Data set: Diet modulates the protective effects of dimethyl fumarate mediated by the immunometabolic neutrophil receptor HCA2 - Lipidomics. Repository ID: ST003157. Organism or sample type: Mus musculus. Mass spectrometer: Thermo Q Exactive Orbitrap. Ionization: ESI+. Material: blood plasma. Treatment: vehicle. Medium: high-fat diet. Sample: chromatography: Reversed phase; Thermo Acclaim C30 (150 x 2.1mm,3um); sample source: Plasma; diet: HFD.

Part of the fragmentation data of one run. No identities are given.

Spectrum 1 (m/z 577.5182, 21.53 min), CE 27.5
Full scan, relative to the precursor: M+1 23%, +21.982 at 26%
m/e & RelativeIntensity \\
57.0704 & 80.4 \\
67.0548 & 28.1 \\
69.0703 & 47.6 \\
71.0858 & 62.8 \\
81.0703 & 61.6 \\
83.0857 & 76.5 \\
85.1015 & 48.7 \\
91.9535 & 34.1 \\
93.0375 & 33.0 \\
95.0859 & 100.0 \\
97.1019 & 45.4 \\
109.1018 & 67.5 \\
121.1020 & 29.7 \\
135.1180 & 20.8 \\

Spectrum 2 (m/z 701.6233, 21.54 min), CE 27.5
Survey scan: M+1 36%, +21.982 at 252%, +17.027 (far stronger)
m/e & RelativeIntensity \\
81.0702 & 100.0 \\
86.8738 & 34.1 \\
91.9485 & 84.9 \\
93.0705 & 41.6 \\
95.0858 & 45.6 \\
107.0860 & 35.7 \\
109.1017 & 47.9 \\
114.9808 & 37.1 \\
137.1330 & 38.8 \\
434.8878 & 39.0 \\
484.6817 & 39.4 \\
701.6165 & 84.4 \\

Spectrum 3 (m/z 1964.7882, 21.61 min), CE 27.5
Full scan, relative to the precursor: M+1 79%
m/e & RelativeIntensity \\
135.1172 & 6.6 \\
147.1172 & 9.7 \\
149.1329 & 4.0 \\
161.1329 & 10.4 \\
175.1486 & 5.1 \\
189.1642 & 3.7 \\
215.1800 & 3.7 \\
233.2269 & 3.6 \\
243.2113 & 6.1 \\
257.2269 & 3.3 \\
259.2427 & 3.6 \\
287.2738 & 3.5 \\
369.3526 & 100.0 \\
370.3557 & 13.0 \\

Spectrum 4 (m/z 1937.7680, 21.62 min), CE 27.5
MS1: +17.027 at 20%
m/e & RelativeIntensity \\
135.1171 & 7.0 \\
147.1173 & 8.8 \\
149.1330 & 2.8 \\
161.1329 & 10.7 \\
175.1483 & 4.3 \\
189.1636 & 3.5 \\
203.1799 & 3.8 \\
233.2269 & 3.1 \\
243.2110 & 5.8 \\
257.2265 & 3.8 \\
259.2430 & 4.1 \\
287.2743 & 3.4 \\
369.3526 & 100.0 \\
370.3561 & 15.9 \\

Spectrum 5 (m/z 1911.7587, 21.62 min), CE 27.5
m/e & RelativeIntensity \\
135.1167 & 5.9 \\
147.1174 & 9.4 \\
149.1325 & 4.3 \\
161.1329 & 10.7 \\
175.1483 & 4.9 \\
189.1640 & 3.1 \\
203.1796 & 4.0 \\
229.1955 & 3.2 \\
243.2114 & 5.8 \\
257.2276 & 4.2 \\
259.2420 & 3.6 \\
287.2751 & 3.1 \\
369.3527 & 100.0 \\
370.3565 & 13.3 \\

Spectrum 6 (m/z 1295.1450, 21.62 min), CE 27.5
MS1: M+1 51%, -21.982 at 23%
m/e & RelativeIntensity \\
91.9527 & 95.0 \\
108.0824 & 9.4 \\
165.8735 & 8.6 \\
214.7518 & 9.8 \\
220.0927 & 9.4 \\
254.8468 & 10.9 \\
303.2307 & 66.7 \\
304.2334 & 18.0 \\
370.3559 & 11.5 \\
671.5782 & 100.0 \\
672.5817 & 98.8 \\
941.9510 & 11.5 \\

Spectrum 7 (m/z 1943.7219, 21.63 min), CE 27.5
m/e & RelativeIntensity \\
138.6791 & 2.4 \\
166.3078 & 2.7 \\
219.2101 & 2.7 \\
229.4372 & 2.7 \\
253.5990 & 3.1 \\
275.5722 & 2.9 \\
277.2192 & 3.1 \\
303.2304 & 29.9 \\
369.3542 & 19.6 \\
370.3564 & 9.1 \\
671.5751 & 100.0 \\
672.5803 & 25.2 \\
1058.1964 & 4.6 \\
1372.5945 & 5.1 \\

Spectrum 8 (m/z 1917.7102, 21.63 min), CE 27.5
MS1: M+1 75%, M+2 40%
m/e & RelativeIntensity \\
144.2039 & 3.1 \\
199.4924 & 4.2 \\
201.4602 & 3.7 \\
223.3823 & 3.9 \\
263.2902 & 4.6 \\
303.2305 & 42.0 \\
365.9552 & 4.8 \\
369.3506 & 11.4 \\
370.3570 & 4.8 \\
462.4417 & 5.4 \\
671.5761 & 100.0 \\
672.5766 & 28.6 \\
702.3512 & 7.6 \\
1011.0741 & 6.8 \\

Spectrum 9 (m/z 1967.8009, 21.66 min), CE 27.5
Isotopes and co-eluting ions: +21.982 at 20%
m/e & RelativeIntensity \\
135.1172 & 10.3 \\
147.1174 & 13.1 \\
149.1329 & 6.1 \\
161.1329 & 13.2 \\
175.1487 & 7.4 \\
189.1645 & 6.9 \\
203.1805 & 4.6 \\
215.1802 & 5.3 \\
243.2115 & 8.0 \\
259.2422 & 4.5 \\
369.3526 & 100.0 \\
370.3560 & 51.2 \\
371.3615 & 13.6 \\
383.3689 & 4.4 \\

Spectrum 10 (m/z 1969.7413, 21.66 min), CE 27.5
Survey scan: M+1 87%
m/e & RelativeIntensity \\
147.1174 & 2.1 \\
161.1328 & 2.3 \\
303.2302 & 32.7 \\
304.2342 & 3.1 \\
369.3523 & 12.3 \\
370.3559 & 7.7 \\
371.3633 & 3.1 \\
671.5762 & 100.0 \\
672.5792 & 25.3 \\

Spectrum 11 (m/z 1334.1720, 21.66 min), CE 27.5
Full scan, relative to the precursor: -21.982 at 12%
m/e & RelativeIntensity \\
135.1176 & 4.5 \\
147.1180 & 5.9 \\
161.1333 & 4.3 \\
303.2300 & 83.1 \\
303.2644 & 3.8 \\
329.2466 & 4.0 \\
369.3531 & 6.9 \\
371.3626 & 4.5 \\
383.3695 & 5.9 \\
384.3720 & 5.9 \\
385.3741 & 3.0 \\
671.5758 & 100.0 \\
685.5914 & 86.2 \\
697.5897 & 4.3 \\

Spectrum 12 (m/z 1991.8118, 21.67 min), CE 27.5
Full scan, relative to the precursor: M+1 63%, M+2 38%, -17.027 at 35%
m/e & RelativeIntensity \\
147.1170 & 13.9 \\
149.1329 & 4.2 \\
161.1328 & 11.0 \\
175.1489 & 7.1 \\
189.1641 & 4.9 \\
215.1796 & 7.0 \\
243.2121 & 4.7 \\
259.2420 & 5.3 \\
287.2743 & 4.2 \\
369.3524 & 100.0 \\
370.3549 & 27.0 \\
383.3694 & 8.4 \\
397.3855 & 8.4 \\
1390.7875 & 5.1 \\

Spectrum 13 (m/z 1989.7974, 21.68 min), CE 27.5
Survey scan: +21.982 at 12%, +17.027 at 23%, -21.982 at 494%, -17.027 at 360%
m/e & RelativeIntensity \\
136.9829 & 6.1 \\
137.3436 & 7.4 \\
147.1168 & 13.2 \\
161.1320 & 7.8 \\
182.8893 & 8.1 \\
213.6152 & 7.5 \\
220.5959 & 8.4 \\
343.9869 & 8.7 \\
369.3524 & 100.0 \\
370.3566 & 10.8 \\
482.6195 & 11.7 \\
634.0226 & 11.0 \\
644.6988 & 12.7 \\
1417.9974 & 15.0 \\

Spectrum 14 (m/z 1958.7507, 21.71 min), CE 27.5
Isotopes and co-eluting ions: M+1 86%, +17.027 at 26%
m/e & RelativeIntensity \\
303.2310 & 44.7 \\
304.2335 & 7.5 \\
369.3534 & 9.1 \\
397.3866 & 4.6 \\
659.5771 & 5.3 \\
671.5764 & 100.0 \\
671.6873 & 6.9 \\
672.5809 & 45.0 \\
673.5908 & 13.9 \\
685.5897 & 7.2 \\
699.6099 & 11.3 \\
704.1469 & 4.6 \\
745.5524 & 4.1 \\
1845.3004 & 6.4 \\

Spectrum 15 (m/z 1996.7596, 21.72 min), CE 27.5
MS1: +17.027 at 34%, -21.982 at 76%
m/e & RelativeIntensity \\
147.1167 & 12.3 \\
303.2288 & 45.9 \\
327.2305 & 9.5 \\
369.3538 & 33.7 \\
370.3563 & 24.8 \\
397.3842 & 43.9 \\
398.3870 & 9.8 \\
671.5749 & 100.0 \\
672.5823 & 10.6 \\
695.5792 & 14.4 \\
696.5905 & 14.9 \\
697.5838 & 17.7 \\
699.6072 & 33.7 \\
1233.7185 & 10.9 \\

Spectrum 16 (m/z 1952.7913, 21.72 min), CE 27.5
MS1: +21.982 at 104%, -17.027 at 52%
m/e & RelativeIntensity \\
135.1172 & 6.5 \\
147.1171 & 9.6 \\
161.1328 & 9.6 \\
162.2771 & 5.2 \\
225.4120 & 5.2 \\
243.2121 & 7.4 \\
257.2260 & 7.0 \\
259.2402 & 6.8 \\
369.3526 & 100.0 \\
370.3553 & 9.0 \\
529.9899 & 6.7 \\
779.1804 & 8.4 \\
1245.4501 & 6.6 \\
1656.3004 & 7.8 \\

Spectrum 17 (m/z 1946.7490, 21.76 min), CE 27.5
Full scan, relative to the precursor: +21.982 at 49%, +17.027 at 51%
m/e & RelativeIntensity \\
166.5689 & 12.4 \\
239.0941 & 19.3 \\
303.2308 & 43.5 \\
348.0850 & 19.2 \\
369.3510 & 17.8 \\
499.7011 & 18.3 \\
565.2807 & 18.9 \\
671.5745 & 100.0 \\
672.5824 & 71.5 \\
673.5920 & 34.5 \\
685.5995 & 34.3 \\
686.5954 & 26.3 \\
699.6151 & 24.2 \\
1190.1973 & 23.8 \\

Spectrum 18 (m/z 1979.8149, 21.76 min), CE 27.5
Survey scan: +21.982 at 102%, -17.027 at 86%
m/e & RelativeIntensity \\
303.2300 & 41.5 \\
349.3075 & 7.9 \\
369.3546 & 37.6 \\
370.3566 & 9.2 \\
397.3852 & 8.5 \\
499.9271 & 9.5 \\
671.5754 & 100.0 \\
672.5814 & 61.1 \\
673.5945 & 31.7 \\
680.6301 & 10.1 \\
962.9629 & 9.4 \\
1127.3663 & 8.6 \\
1845.9071 & 9.3 \\
1898.0739 & 10.3 \\

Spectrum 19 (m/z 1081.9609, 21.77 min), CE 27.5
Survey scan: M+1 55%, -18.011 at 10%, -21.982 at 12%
m/e & RelativeIntensity \\
86.0970 & 7.7 \\
91.9540 & 6.9 \\
125.0005 & 4.3 \\
125.9689 & 3.3 \\
184.0739 & 100.0 \\
763.5275 & 3.5 \\
942.5053 & 3.8 \\
1080.1677 & 3.5 \\

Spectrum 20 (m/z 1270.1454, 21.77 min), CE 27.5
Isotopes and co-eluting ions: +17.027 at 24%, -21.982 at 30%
m/e & RelativeIntensity \\
91.9530 & 100.0 \\
271.8418 & 21.8 \\
369.3521 & 42.7 \\
1235.8896 & 22.6 \\

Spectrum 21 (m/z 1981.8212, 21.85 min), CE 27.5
m/e & RelativeIntensity \\
147.1174 & 16.6 \\
148.1206 & 6.5 \\
149.1331 & 5.7 \\
161.1331 & 17.2 \\
175.1489 & 9.0 \\
233.2274 & 5.4 \\
243.2114 & 8.4 \\
305.2460 & 19.2 \\
312.2901 & 8.4 \\
369.3529 & 100.0 \\
370.3561 & 89.6 \\
371.3594 & 36.6 \\
673.5922 & 56.8 \\
680.6360 & 24.1 \\

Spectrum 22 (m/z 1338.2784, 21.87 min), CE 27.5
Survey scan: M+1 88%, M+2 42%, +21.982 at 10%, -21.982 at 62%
m/e & RelativeIntensity \\
121.1015 & 3.2 \\
135.1172 & 2.9 \\
147.1180 & 4.6 \\
161.1331 & 5.5 \\
312.2900 & 39.6 \\
369.3527 & 15.1 \\
370.3562 & 9.4 \\
371.3601 & 10.0 \\
372.3649 & 3.8 \\
542.8846 & 3.3 \\
680.5187 & 4.9 \\
680.6354 & 100.0 \\
681.6448 & 4.3 \\
801.5032 & 3.1 \\

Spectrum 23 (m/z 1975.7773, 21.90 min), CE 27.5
m/e & RelativeIntensity \\
147.1172 & 6.5 \\
149.1322 & 2.7 \\
161.1330 & 5.9 \\
175.1481 & 2.7 \\
215.1791 & 2.9 \\
243.2120 & 3.4 \\
259.2426 & 2.1 \\
305.2458 & 37.4 \\
306.2501 & 3.8 \\
369.3527 & 44.1 \\
370.3562 & 15.1 \\
371.3588 & 6.3 \\
673.5916 & 100.0 \\
674.5944 & 22.0 \\

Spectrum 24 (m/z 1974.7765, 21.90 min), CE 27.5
m/e & RelativeIntensity \\
147.1172 & 14.8 \\
148.1203 & 5.5 \\
149.1326 & 5.7 \\
161.1331 & 14.0 \\
175.1483 & 8.0 \\
189.1648 & 6.2 \\
203.1799 & 5.3 \\
243.2114 & 7.8 \\
259.2422 & 5.3 \\
305.2459 & 30.7 \\
369.3528 & 100.0 \\
370.3560 & 78.0 \\
371.3595 & 30.3 \\
673.5914 & 87.9 \\

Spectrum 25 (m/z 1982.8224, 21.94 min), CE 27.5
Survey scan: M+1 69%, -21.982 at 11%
m/e & RelativeIntensity \\
147.1171 & 4.0 \\
161.1322 & 4.9 \\
175.1483 & 2.8 \\
305.2460 & 39.5 \\
306.2498 & 2.9 \\
312.2899 & 18.9 \\
369.3530 & 30.6 \\
370.3556 & 13.0 \\
371.3596 & 5.4 \\
673.5920 & 100.0 \\
674.5961 & 25.7 \\
679.6290 & 2.9 \\
680.6368 & 51.3 \\
681.6417 & 13.8 \\

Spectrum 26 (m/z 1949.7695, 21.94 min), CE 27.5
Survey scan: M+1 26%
m/e & RelativeIntensity \\
135.1173 & 2.3 \\
147.1174 & 3.4 \\
161.1330 & 3.4 \\
175.1487 & 2.1 \\
305.2460 & 38.0 \\
306.2496 & 3.1 \\
369.3527 & 26.3 \\
370.3556 & 9.2 \\
371.3596 & 4.2 \\
647.5746 & 4.6 \\
673.5917 & 100.0 \\
674.5954 & 24.7 \\

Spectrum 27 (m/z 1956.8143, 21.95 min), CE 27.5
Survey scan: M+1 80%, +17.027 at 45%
m/e & RelativeIntensity \\
147.1167 & 6.2 \\
161.1328 & 7.8 \\
305.2463 & 38.7 \\
312.2897 & 32.1 \\
313.2927 & 4.0 \\
369.3521 & 36.8 \\
370.3561 & 19.0 \\
371.3595 & 6.9 \\
647.5799 & 9.1 \\
673.5919 & 97.4 \\
674.5954 & 24.7 \\
679.6332 & 6.7 \\
680.6359 & 100.0 \\
681.6396 & 24.1 \\

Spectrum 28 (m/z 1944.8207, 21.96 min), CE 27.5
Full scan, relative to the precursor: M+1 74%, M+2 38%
m/e & RelativeIntensity \\
135.1172 & 6.7 \\
147.1172 & 10.4 \\
149.1329 & 3.7 \\
161.1329 & 10.9 \\
175.1486 & 5.6 \\
189.1642 & 3.9 \\
203.1801 & 3.4 \\
215.1800 & 4.2 \\
233.2270 & 3.7 \\
243.2113 & 6.4 \\
259.2426 & 3.8 \\
287.2742 & 3.5 \\
369.3527 & 100.0 \\
370.3557 & 12.8 \\

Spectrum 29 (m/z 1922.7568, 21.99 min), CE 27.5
m/e & RelativeIntensity \\
147.1173 & 3.4 \\
161.1332 & 3.1 \\
279.2301 & 12.3 \\
305.2458 & 36.5 \\
306.2484 & 3.6 \\
369.3529 & 19.7 \\
370.3566 & 8.2 \\
371.3610 & 3.1 \\
647.5759 & 24.1 \\
648.5832 & 4.5 \\
673.5917 & 100.0 \\
674.5966 & 25.0 \\
688.6002 & 2.4 \\

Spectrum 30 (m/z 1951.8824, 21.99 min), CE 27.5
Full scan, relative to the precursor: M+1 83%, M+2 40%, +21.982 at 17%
m/e & RelativeIntensity \\
135.1173 & 7.8 \\
147.1173 & 10.9 \\
149.1329 & 4.5 \\
161.1330 & 10.5 \\
175.1486 & 5.8 \\
243.2111 & 5.8 \\
287.2741 & 4.7 \\
305.2457 & 14.8 \\
306.2487 & 4.6 \\
369.3526 & 100.0 \\
370.3563 & 17.1 \\
673.5914 & 24.9 \\
674.5948 & 27.1 \\
675.6012 & 11.7 \\

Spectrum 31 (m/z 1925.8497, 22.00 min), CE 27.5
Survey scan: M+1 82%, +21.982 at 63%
m/e & RelativeIntensity \\
135.1172 & 6.9 \\
147.1172 & 10.9 \\
161.1330 & 9.7 \\
175.1488 & 6.0 \\
279.2303 & 6.6 \\
305.2458 & 14.2 \\
306.2499 & 6.2 \\
369.3526 & 100.0 \\
370.3556 & 18.4 \\
647.5753 & 6.9 \\
648.5798 & 7.2 \\
673.5921 & 24.6 \\
674.5954 & 27.2 \\
675.6021 & 19.3 \\

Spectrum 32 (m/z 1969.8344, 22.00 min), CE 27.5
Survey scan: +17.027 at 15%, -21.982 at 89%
m/e & RelativeIntensity \\
147.1173 & 9.4 \\
149.1324 & 3.4 \\
161.1330 & 11.8 \\
175.1481 & 4.8 \\
189.1644 & 4.4 \\
215.1796 & 5.1 \\
229.1956 & 3.3 \\
233.2272 & 4.8 \\
243.2111 & 5.9 \\
259.2423 & 4.6 \\
369.3527 & 100.0 \\
370.3555 & 17.8 \\
680.6377 & 6.0 \\
687.6064 & 5.0 \\

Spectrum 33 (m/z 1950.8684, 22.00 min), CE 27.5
m/e & RelativeIntensity \\
135.1174 & 7.5 \\
147.1173 & 9.4 \\
149.1324 & 4.8 \\
161.1329 & 11.6 \\
175.1491 & 5.6 \\
215.1796 & 5.0 \\
243.2116 & 5.5 \\
305.2460 & 43.9 \\
306.2490 & 9.8 \\
369.3526 & 100.0 \\
370.3562 & 6.6 \\
673.5916 & 93.3 \\
674.5947 & 59.1 \\
675.6018 & 15.0 \\

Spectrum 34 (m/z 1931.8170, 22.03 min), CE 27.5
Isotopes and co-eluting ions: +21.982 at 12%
m/e & RelativeIntensity \\
135.1173 & 9.2 \\
147.1172 & 16.4 \\
149.1331 & 6.2 \\
161.1329 & 14.1 \\
175.1485 & 8.9 \\
189.1641 & 5.6 \\
215.1803 & 6.1 \\
243.2116 & 7.8 \\
287.2754 & 5.9 \\
369.3524 & 100.0 \\
370.3564 & 16.7 \\
383.3690 & 27.8 \\
680.6371 & 11.7 \\
681.6409 & 10.6 \\

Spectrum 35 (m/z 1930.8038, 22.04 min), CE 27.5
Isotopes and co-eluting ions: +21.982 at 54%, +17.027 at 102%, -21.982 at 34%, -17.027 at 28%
m/e & RelativeIntensity \\
144.7481 & 4.2 \\
147.1168 & 4.4 \\
155.9726 & 3.7 \\
180.5307 & 4.9 \\
279.2296 & 13.3 \\
312.2892 & 36.8 \\
369.3537 & 20.8 \\
370.3534 & 6.7 \\
647.5789 & 27.6 \\
668.0208 & 6.3 \\
679.6334 & 8.1 \\
680.6361 & 100.0 \\
681.6452 & 22.9 \\
1473.7642 & 8.0 \\

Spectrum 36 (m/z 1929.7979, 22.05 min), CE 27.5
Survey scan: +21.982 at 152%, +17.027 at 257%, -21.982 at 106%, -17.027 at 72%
m/e & RelativeIntensity \\
210.4266 & 10.8 \\
312.2911 & 39.3 \\
334.2086 & 13.2 \\
369.3530 & 46.4 \\
370.3560 & 33.5 \\
385.3049 & 17.3 \\
387.1620 & 15.1 \\
435.4476 & 15.4 \\
496.3039 & 15.0 \\
545.6894 & 14.9 \\
647.5801 & 23.6 \\
679.6353 & 15.9 \\
680.6352 & 100.0 \\
1114.1965 & 17.5 \\

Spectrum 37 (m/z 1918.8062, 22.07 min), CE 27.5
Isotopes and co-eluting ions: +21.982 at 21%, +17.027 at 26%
m/e & RelativeIntensity \\
135.1169 & 5.5 \\
147.1174 & 10.3 \\
149.1326 & 4.8 \\
161.1331 & 11.9 \\
175.1485 & 5.3 \\
189.1636 & 3.6 \\
203.1800 & 2.9 \\
215.1801 & 3.6 \\
233.2275 & 3.1 \\
243.2112 & 7.9 \\
257.2258 & 3.6 \\
273.2587 & 3.6 \\
369.3527 & 100.0 \\
370.3558 & 19.6 \\

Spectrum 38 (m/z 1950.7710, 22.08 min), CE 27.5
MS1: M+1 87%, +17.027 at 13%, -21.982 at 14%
m/e & RelativeIntensity \\
147.1166 & 8.0 \\
161.1327 & 7.6 \\
305.2459 & 53.3 \\
369.3523 & 55.1 \\
370.3571 & 17.4 \\
371.3619 & 9.7 \\
647.5776 & 8.3 \\
671.5816 & 10.1 \\
673.5907 & 100.0 \\
674.5959 & 45.0 \\
675.6053 & 33.8 \\
695.9584 & 7.5 \\
1625.3237 & 10.9 \\
1793.5637 & 7.7 \\

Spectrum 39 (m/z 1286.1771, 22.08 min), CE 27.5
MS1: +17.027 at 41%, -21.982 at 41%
m/e & RelativeIntensity \\
91.9511 & 100.0 \\
279.2297 & 31.8 \\
293.2449 & 11.4 \\
302.2597 & 12.3 \\
369.3530 & 14.9 \\
647.5744 & 34.8 \\
661.5875 & 35.5 \\

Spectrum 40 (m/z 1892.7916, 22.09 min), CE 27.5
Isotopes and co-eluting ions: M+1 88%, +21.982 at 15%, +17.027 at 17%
m/e & RelativeIntensity \\
135.1167 & 5.8 \\
147.1167 & 10.9 \\
161.1323 & 7.9 \\
208.7345 & 4.2 \\
243.2101 & 6.4 \\
259.2424 & 6.3 \\
282.7085 & 5.4 \\
290.0810 & 6.0 \\
369.3524 & 100.0 \\
370.3570 & 17.1 \\
551.1334 & 5.5 \\
626.3056 & 5.9 \\
1232.3873 & 8.1 \\
1433.6658 & 8.5 \\

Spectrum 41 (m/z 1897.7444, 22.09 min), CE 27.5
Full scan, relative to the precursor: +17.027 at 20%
m/e & RelativeIntensity \\
131.6746 & 20.1 \\
157.1220 & 23.0 \\
168.5982 & 19.6 \\
172.9158 & 18.6 \\
279.2304 & 42.1 \\
355.2072 & 25.0 \\
370.3574 & 26.9 \\
446.8122 & 27.6 \\
647.5790 & 100.0 \\
1385.2991 & 39.8 \\
1642.7510 & 44.9 \\

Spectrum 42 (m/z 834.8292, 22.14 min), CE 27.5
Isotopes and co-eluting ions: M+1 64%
m/e & RelativeIntensity \\
69.0702 & 69.9 \\
71.0859 & 48.6 \\
81.0704 & 29.4 \\
83.0858 & 100.0 \\
85.1014 & 47.2 \\
91.9517 & 78.0 \\
97.1014 & 95.1 \\
109.1018 & 32.7 \\
111.1171 & 69.9 \\
115.0733 & 27.0 \\
125.1328 & 38.8 \\
535.5494 & 33.2 \\
557.3836 & 26.9 \\
561.5582 & 54.0 \\

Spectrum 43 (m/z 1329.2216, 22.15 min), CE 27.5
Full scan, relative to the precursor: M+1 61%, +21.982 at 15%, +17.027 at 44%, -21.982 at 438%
m/e & RelativeIntensity \\
91.9508 & 100.0 \\
109.1019 & 19.3 \\
306.3450 & 21.9 \\
357.9287 & 21.4 \\
369.3536 & 72.5 \\
370.3570 & 29.8 \\
675.5975 & 28.9 \\
1089.0938 & 23.0 \\

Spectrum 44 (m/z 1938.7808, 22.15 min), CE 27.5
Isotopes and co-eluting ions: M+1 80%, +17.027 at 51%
m/e & RelativeIntensity \\
236.6914 & 35.5 \\
241.2850 & 43.2 \\
346.6837 & 35.8 \\
369.3512 & 51.7 \\
396.5189 & 40.8 \\
607.8000 & 43.0 \\
673.5880 & 100.0 \\
674.6050 & 73.0 \\
863.6159 & 45.1 \\
1006.3799 & 58.5 \\
1268.4846 & 54.4 \\
1314.4956 & 60.4 \\
1480.2064 & 52.5 \\
1788.3130 & 58.0 \\

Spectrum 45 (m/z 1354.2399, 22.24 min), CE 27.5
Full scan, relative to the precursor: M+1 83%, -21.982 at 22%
m/e & RelativeIntensity \\
193.9184 & 17.1 \\
262.9358 & 18.3 \\
305.2475 & 23.9 \\
333.2783 & 61.5 \\
369.3558 & 34.2 \\
701.6199 & 100.0 \\
766.0521 & 17.9 \\

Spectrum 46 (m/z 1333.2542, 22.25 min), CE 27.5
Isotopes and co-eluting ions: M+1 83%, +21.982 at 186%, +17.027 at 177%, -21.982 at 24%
m/e & RelativeIntensity \\
133.0328 & 47.9 \\
177.1864 & 40.1 \\
268.8080 & 50.7 \\
369.3515 & 92.9 \\
680.6349 & 100.0 \\
995.0400 & 60.0 \\
1260.4233 & 50.5 \\

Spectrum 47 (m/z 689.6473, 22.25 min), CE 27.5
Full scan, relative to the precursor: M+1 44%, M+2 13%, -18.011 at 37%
m/e & RelativeIntensity \\
57.0704 & 77.4 \\
69.0702 & 61.5 \\
71.0859 & 100.0 \\
81.0702 & 42.8 \\
83.0859 & 52.9 \\
85.1017 & 64.2 \\
91.9492 & 83.0 \\
93.0372 & 53.7 \\
95.0858 & 71.9 \\
109.1017 & 39.2 \\
111.1170 & 48.3 \\
123.1175 & 50.9 \\
201.1404 & 42.1 \\
689.6534 & 92.1 \\

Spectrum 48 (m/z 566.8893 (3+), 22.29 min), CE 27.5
m/e & RelativeIntensity \\
156.7167 & 46.0 \\
204.3717 & 56.2 \\
226.9506 & 71.0 \\
341.2954 & 69.7 \\
378.9029 & 72.0 \\
538.6021 & 75.0 \\
661.6022 & 67.9 \\
777.0298 & 82.3 \\
896.9068 & 89.2 \\
910.8067 & 100.0 \\
1117.3645 & 95.4 \\

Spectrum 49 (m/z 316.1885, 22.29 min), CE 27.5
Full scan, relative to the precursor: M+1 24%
m/e & RelativeIntensity \\
91.9510 & 16.1 \\
103.9585 & 5.6 \\
127.8841 & 5.2 \\
313.9427 & 6.2 \\
316.1885 & 100.0 \\

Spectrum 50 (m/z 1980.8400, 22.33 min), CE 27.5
m/e & RelativeIntensity \\
305.2452 & 3.3 \\
307.2614 & 41.4 \\
308.2645 & 3.8 \\
369.3529 & 19.9 \\
370.3562 & 6.4 \\
673.5945 & 3.7 \\
674.5981 & 6.3 \\
675.6069 & 100.0 \\
676.6117 & 29.0 \\
716.6364 & 4.6 \\
1473.1000 & 3.0 \\
1661.7917 & 3.0 \\
1809.5287 & 2.9 \\
1930.5350 & 3.4 \\

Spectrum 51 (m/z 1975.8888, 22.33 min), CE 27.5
m/e & RelativeIntensity \\
147.1173 & 10.4 \\
149.1331 & 4.9 \\
161.1331 & 10.3 \\
175.1484 & 5.1 \\
189.1646 & 3.7 \\
203.1804 & 4.1 \\
233.2282 & 3.8 \\
243.2120 & 6.0 \\
247.2433 & 3.6 \\
259.2440 & 3.6 \\
287.2755 & 3.6 \\
369.3527 & 100.0 \\
370.3563 & 17.2 \\
671.5797 & 3.7 \\

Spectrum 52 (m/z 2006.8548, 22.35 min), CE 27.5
m/e & RelativeIntensity \\
145.4070 & 46.0 \\
153.3528 & 50.8 \\
188.7949 & 56.4 \\
214.5987 & 49.0 \\
262.3281 & 67.5 \\
275.0178 & 72.1 \\
279.9091 & 62.5 \\
319.1869 & 65.5 \\
950.0573 & 100.0 \\
1492.1924 & 96.1 \\

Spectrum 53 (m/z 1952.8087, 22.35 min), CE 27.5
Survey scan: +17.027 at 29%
m/e & RelativeIntensity \\
213.2726 & 47.4 \\
244.3981 & 49.8 \\
281.6191 & 48.8 \\
317.4867 & 61.7 \\
343.4427 & 58.7 \\
446.3170 & 71.0 \\
514.2388 & 62.5 \\
523.3638 & 58.5 \\
602.6594 & 59.8 \\
625.7369 & 69.9 \\
675.6123 & 100.0 \\
785.6681 & 71.7 \\
894.5356 & 73.9 \\
1937.8927 & 89.6 \\

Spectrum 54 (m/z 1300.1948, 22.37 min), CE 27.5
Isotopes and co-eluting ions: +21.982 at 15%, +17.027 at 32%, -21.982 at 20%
m/e & RelativeIntensity \\
91.9497 & 100.0 \\
226.9543 & 24.5 \\
315.2300 & 20.3 \\
427.0493 & 21.8 \\
586.1686 & 24.0 \\
671.9344 & 21.8 \\
685.9754 & 27.3 \\

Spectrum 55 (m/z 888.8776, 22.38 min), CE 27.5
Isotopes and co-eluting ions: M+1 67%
m/e & RelativeIntensity \\
69.0701 & 31.6 \\
71.0858 & 53.7 \\
81.0703 & 39.9 \\
83.0858 & 52.5 \\
91.9482 & 60.1 \\
91.9541 & 100.0 \\
95.0858 & 43.8 \\
97.1016 & 85.8 \\
111.1173 & 40.4 \\
116.0244 & 34.1 \\
172.0593 & 40.5 \\
222.9860 & 34.9 \\
291.2372 & 31.4 \\
442.9857 & 32.3 \\

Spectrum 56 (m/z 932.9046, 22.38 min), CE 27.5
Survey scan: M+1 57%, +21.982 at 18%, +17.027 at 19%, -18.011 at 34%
m/e & RelativeIntensity \\
71.0857 & 75.8 \\
77.9501 & 26.5 \\
85.1018 & 43.2 \\
87.1083 & 26.2 \\
91.9498 & 100.0 \\
144.9941 & 31.9 \\
303.1760 & 33.5 \\
543.4111 & 29.9 \\

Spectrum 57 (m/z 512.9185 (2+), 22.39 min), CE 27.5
m/e & RelativeIntensity \\
73.5654 & 60.2 \\
77.9881 & 51.4 \\
91.9498 & 100.0 \\
91.9545 & 67.0 \\
122.8272 & 58.0 \\
138.3332 & 64.7 \\
141.4039 & 59.0 \\
174.6977 & 52.8 \\
240.9666 & 69.1 \\
265.3508 & 68.8 \\
434.6757 & 60.4 \\
458.1420 & 67.3 \\
747.0253 & 72.5 \\

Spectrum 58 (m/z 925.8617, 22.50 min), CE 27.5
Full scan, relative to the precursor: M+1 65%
m/e & RelativeIntensity \\
71.0858 & 4.0 \\
78.8880 & 4.7 \\
91.9526 & 20.5 \\
102.8729 & 5.4 \\
713.1765 & 5.4 \\
764.5654 & 4.8 \\
925.8585 & 100.0 \\

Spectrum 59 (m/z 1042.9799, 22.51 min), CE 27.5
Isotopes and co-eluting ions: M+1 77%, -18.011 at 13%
m/e & RelativeIntensity \\
91.9495 & 100.0 \\
109.1015 & 35.6 \\
111.0276 & 30.7 \\
141.0918 & 33.5 \\
226.9531 & 68.5 \\
328.0089 & 32.5 \\
451.3116 & 37.1 \\
735.2742 & 36.3 \\
745.7058 & 52.5 \\
769.7103 & 45.3 \\
867.2600 & 40.8 \\

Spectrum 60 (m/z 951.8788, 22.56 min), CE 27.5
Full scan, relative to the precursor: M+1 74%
m/e & RelativeIntensity \\
71.0857 & 9.1 \\
91.9488 & 23.9 \\
91.9550 & 19.7 \\
201.8924 & 8.8 \\
326.2113 & 9.8 \\
352.2928 & 9.8 \\
430.5039 & 9.2 \\
583.4716 & 10.3 \\
603.4911 & 12.5 \\
718.8730 & 9.7 \\
951.8765 & 100.0 \\

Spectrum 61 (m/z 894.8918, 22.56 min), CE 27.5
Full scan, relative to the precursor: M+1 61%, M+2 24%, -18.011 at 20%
m/e & RelativeIntensity \\
71.0861 & 21.7 \\
83.9647 & 17.3 \\
86.9268 & 17.3 \\
91.9515 & 100.0 \\
97.8808 & 18.4 \\
169.1282 & 20.8 \\
170.1606 & 26.8 \\
213.9731 & 20.0 \\
329.3978 & 23.4 \\
501.8684 & 19.4 \\

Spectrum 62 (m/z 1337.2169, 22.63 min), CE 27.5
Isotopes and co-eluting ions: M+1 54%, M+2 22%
m/e & RelativeIntensity \\
116.0188 & 89.2 \\
118.0003 & 89.4 \\
242.1643 & 81.5 \\
448.8055 & 100.0 \\

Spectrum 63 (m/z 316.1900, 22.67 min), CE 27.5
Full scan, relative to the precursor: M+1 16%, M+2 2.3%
m/e & RelativeIntensity \\
78.1064 & 2.0 \\
91.9511 & 4.4 \\
186.2302 & 2.6 \\
197.1349 & 2.6 \\
256.2628 & 3.3 \\
260.1265 & 4.3 \\
316.1893 & 100.0 \\

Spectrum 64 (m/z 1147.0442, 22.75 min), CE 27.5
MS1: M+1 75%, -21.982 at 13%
m/e & RelativeIntensity \\
91.9495 & 100.0 \\
99.1052 & 22.5 \\
177.0271 & 25.7 \\
203.1805 & 30.5 \\
203.2266 & 23.8 \\
242.0423 & 23.5 \\
279.0981 & 24.4 \\
588.4194 & 26.6 \\

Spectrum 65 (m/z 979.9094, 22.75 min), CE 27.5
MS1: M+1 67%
m/e & RelativeIntensity \\
91.9533 & 17.2 \\
495.9707 & 13.7 \\
636.5127 & 14.6 \\
706.0710 & 19.3 \\
979.9047 & 100.0 \\

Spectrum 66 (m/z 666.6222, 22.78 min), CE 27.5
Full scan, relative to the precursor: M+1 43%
m/e & RelativeIntensity \\
71.0137 & 40.6 \\
91.9504 & 100.0 \\
91.9551 & 36.6 \\
98.8532 & 36.1 \\
392.2919 & 41.4 \\
403.9246 & 40.6 \\
500.1990 & 40.7 \\
602.3917 & 42.7 \\

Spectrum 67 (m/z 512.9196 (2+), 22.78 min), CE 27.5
m/e & RelativeIntensity \\
83.5119 & 40.5 \\
87.6655 & 41.3 \\
91.9526 & 100.0 \\
99.3483 & 47.6 \\
100.0848 & 42.9 \\
133.6699 & 48.7 \\
157.8131 & 42.9 \\
160.0291 & 46.6 \\
198.4759 & 45.3 \\
226.9525 & 44.9 \\
252.3556 & 45.6 \\
254.3904 & 44.0 \\
300.3969 & 46.4 \\
642.7251 & 49.9 \\

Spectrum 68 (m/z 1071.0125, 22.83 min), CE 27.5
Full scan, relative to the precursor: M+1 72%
m/e & RelativeIntensity \\
81.0700 & 40.0 \\
83.0862 & 25.1 \\
91.9525 & 100.0 \\
95.0860 & 26.4 \\
144.9039 & 31.3 \\
151.9647 & 26.3 \\
226.9527 & 65.8 \\
517.6275 & 31.2 \\
575.5084 & 51.8 \\
773.7389 & 65.0 \\

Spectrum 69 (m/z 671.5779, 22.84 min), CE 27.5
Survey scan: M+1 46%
m/e & RelativeIntensity \\
91.9515 & 100.0 \\
131.0745 & 43.4 \\
247.8489 & 47.4 \\
303.2309 & 46.6 \\
402.4653 & 47.6 \\
414.3081 & 49.3 \\
421.8964 & 62.2 \\
449.5394 & 47.8 \\

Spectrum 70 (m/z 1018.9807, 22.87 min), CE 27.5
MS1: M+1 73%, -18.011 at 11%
m/e & RelativeIntensity \\
81.0703 & 38.0 \\
83.0857 & 40.2 \\
83.8975 & 28.4 \\
85.1018 & 36.0 \\
91.9484 & 61.2 \\
91.9543 & 71.8 \\
95.0861 & 30.1 \\
97.1017 & 36.3 \\
149.9637 & 33.3 \\
181.8721 & 29.0 \\
279.7502 & 32.1 \\
661.6074 & 100.0 \\
687.8658 & 37.8 \\
719.6960 & 76.4 \\

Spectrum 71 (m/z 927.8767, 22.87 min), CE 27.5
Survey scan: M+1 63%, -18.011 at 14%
m/e & RelativeIntensity \\
68.9691 & 17.1 \\
91.9516 & 100.0 \\
119.1593 & 21.3 \\
155.0881 & 23.1 \\
257.9522 & 22.2 \\
688.7708 & 23.0 \\

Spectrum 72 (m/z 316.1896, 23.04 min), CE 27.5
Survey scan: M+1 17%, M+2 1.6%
m/e & RelativeIntensity \\
52.9790 & 1.8 \\
91.9526 & 4.5 \\
199.1506 & 2.5 \\
256.2634 & 2.5 \\
260.1276 & 4.7 \\
316.1893 & 100.0 \\

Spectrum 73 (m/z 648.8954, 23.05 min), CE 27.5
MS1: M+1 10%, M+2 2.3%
m/e & RelativeIntensity \\
59.9654 & 41.2 \\
64.0120 & 43.3 \\
91.9506 & 100.0 \\
108.8950 & 48.2 \\
441.1534 & 48.9 \\
470.4093 & 52.4 \\

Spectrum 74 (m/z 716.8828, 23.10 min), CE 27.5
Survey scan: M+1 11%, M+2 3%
m/e & RelativeIntensity \\
91.9521 & 100.0 \\
226.9528 & 49.9 \\
230.0324 & 29.4 \\
231.2184 & 29.2 \\
240.9684 & 45.8 \\
454.7807 & 35.7 \\

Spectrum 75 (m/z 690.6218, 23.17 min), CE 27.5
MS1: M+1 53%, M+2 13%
m/e & RelativeIntensity \\
50.0392 & 12.2 \\
66.8664 & 13.7 \\
86.6467 & 15.7 \\
91.3519 & 16.0 \\
91.9519 & 100.0 \\
118.4748 & 15.3 \\
162.4654 & 17.7 \\
634.3807 & 18.4 \\

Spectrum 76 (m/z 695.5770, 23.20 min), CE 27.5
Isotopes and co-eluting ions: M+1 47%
m/e & RelativeIntensity \\
91.9522 & 100.0 \\
147.8395 & 23.7 \\
162.0771 & 25.6 \\
211.8465 & 26.7 \\
298.8279 & 29.7 \\
327.2303 & 94.4 \\
416.3563 & 27.2 \\
513.5236 & 35.3 \\
590.3875 & 26.4 \\
695.5739 & 61.8 \\

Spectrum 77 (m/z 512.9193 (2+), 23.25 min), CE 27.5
m/e & RelativeIntensity \\
85.3695 & 31.0 \\
91.9519 & 100.0 \\
164.1701 & 32.8 \\
168.3948 & 29.3 \\
176.0145 & 33.9 \\
226.8910 & 39.6 \\
226.9513 & 39.8 \\
240.9663 & 37.0 \\
316.6735 & 40.3 \\
445.8471 & 37.2 \\
721.3490 & 47.5 \\
843.2750 & 39.1 \\

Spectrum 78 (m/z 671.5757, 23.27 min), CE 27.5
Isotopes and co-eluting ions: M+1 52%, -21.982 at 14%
m/e & RelativeIntensity \\
91.9500 & 100.0 \\
128.8597 & 72.4 \\
216.0672 & 61.0 \\
218.0419 & 59.9 \\
269.9776 & 63.4 \\
270.9245 & 64.2 \\
303.2324 & 74.9 \\
344.6531 & 55.6 \\

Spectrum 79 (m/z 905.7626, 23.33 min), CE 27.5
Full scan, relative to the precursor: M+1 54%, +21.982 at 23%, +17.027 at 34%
m/e & RelativeIntensity \\
84.9224 & 17.3 \\
91.9511 & 100.0 \\
602.2703 & 22.0 \\
620.5494 & 24.7 \\
623.5040 & 38.4 \\
905.7491 & 70.6 \\

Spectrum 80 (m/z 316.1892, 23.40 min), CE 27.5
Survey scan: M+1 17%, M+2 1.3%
m/e & RelativeIntensity \\
91.9491 & 5.4 \\
91.9549 & 4.5 \\
168.8627 & 2.3 \\
221.7499 & 2.5 \\
256.2626 & 3.4 \\
260.1265 & 5.1 \\
316.1894 & 100.0 \\

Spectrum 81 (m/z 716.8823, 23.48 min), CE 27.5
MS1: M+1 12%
m/e & RelativeIntensity \\
90.0788 & 31.7 \\
91.9549 & 57.9 \\
134.9163 & 36.2 \\
226.9523 & 100.0 \\
240.9686 & 99.9 \\
244.0274 & 35.4 \\
280.3328 & 29.9 \\
311.8288 & 32.5 \\
519.5887 & 35.9 \\
631.6501 & 38.3 \\

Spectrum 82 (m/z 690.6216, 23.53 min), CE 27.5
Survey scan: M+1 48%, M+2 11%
m/e & RelativeIntensity \\
91.9491 & 100.0 \\
108.9665 & 59.0 \\
128.0058 & 54.5 \\
150.1858 & 61.7 \\
169.7881 & 60.9 \\
202.9256 & 59.2 \\
565.4842 & 72.8 \\

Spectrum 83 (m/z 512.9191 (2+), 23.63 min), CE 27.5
m/e & RelativeIntensity \\
91.9482 & 49.8 \\
91.9533 & 100.0 \\
138.3946 & 50.6 \\
161.9764 & 47.3 \\
240.9676 & 52.0 \\
358.0698 & 46.9 \\
396.9254 & 49.7 \\
524.3526 & 50.8 \\
721.3802 & 46.6 \\
897.0446 & 56.3 \\

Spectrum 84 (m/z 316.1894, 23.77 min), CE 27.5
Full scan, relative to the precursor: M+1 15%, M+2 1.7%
m/e & RelativeIntensity \\
65.0443 & 2.5 \\
88.0607 & 2.3 \\
88.1007 & 2.2 \\
94.9461 & 2.3 \\
167.1039 & 2.6 \\
244.1463 & 4.0 \\
316.1893 & 100.0 \\

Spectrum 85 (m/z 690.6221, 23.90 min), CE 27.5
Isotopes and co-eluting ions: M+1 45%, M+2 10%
m/e & RelativeIntensity \\
58.7527 & 20.9 \\
59.5228 & 19.8 \\
64.7347 & 18.8 \\
73.7475 & 23.2 \\
77.4080 & 20.6 \\
91.9524 & 100.0 \\
126.4610 & 25.8 \\
160.2118 & 26.4 \\
190.3774 & 25.8 \\
215.8034 & 25.7 \\
220.3627 & 24.0 \\

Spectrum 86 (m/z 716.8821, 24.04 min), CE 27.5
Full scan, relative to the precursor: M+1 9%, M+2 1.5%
m/e & RelativeIntensity \\
91.9516 & 100.0 \\
131.0971 & 25.9 \\
173.0499 & 24.4 \\
226.9524 & 52.5 \\
240.9680 & 54.2 \\
583.7338 & 29.0 \\

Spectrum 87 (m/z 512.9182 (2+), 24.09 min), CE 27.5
m/e & RelativeIntensity \\
71.6460 & 50.8 \\
87.7505 & 53.8 \\
91.9499 & 100.0 \\
91.9548 & 60.5 \\
157.2054 & 57.7 \\
202.4539 & 56.2 \\
209.5954 & 64.1 \\
564.8384 & 64.4 \\
641.3513 & 66.6 \\
722.3021 & 67.9 \\

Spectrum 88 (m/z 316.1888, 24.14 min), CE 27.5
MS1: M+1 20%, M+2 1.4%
m/e & RelativeIntensity \\
51.7807 & 2.5 \\
55.7251 & 2.3 \\
78.2730 & 2.5 \\
91.9530 & 4.5 \\
98.3190 & 2.5 \\
114.4758 & 2.8 \\
162.7040 & 2.7 \\
260.1257 & 4.6 \\
316.1894 & 100.0 \\

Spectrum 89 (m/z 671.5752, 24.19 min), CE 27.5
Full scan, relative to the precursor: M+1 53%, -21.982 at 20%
m/e & RelativeIntensity \\
51.0688 & 20.7 \\
62.9137 & 22.1 \\
91.9523 & 100.0 \\
127.1284 & 26.5 \\
198.9778 & 27.8 \\
646.4673 & 32.6 \\

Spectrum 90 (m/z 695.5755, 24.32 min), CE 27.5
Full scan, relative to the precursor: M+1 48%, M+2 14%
m/e & RelativeIntensity \\
65.9034 & 9.6 \\
91.9491 & 23.0 \\
118.9953 & 9.5 \\
327.2299 & 100.0 \\
369.3538 & 11.6 \\
539.8438 & 10.9 \\
695.5773 & 79.7 \\

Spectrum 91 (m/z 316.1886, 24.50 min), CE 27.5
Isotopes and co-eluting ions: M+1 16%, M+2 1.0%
m/e & RelativeIntensity \\
91.9482 & 2.7 \\
91.9543 & 3.5 \\
135.9641 & 2.5 \\
150.9253 & 2.2 \\
242.2024 & 2.2 \\
260.1269 & 3.6 \\
316.1893 & 100.0 \\
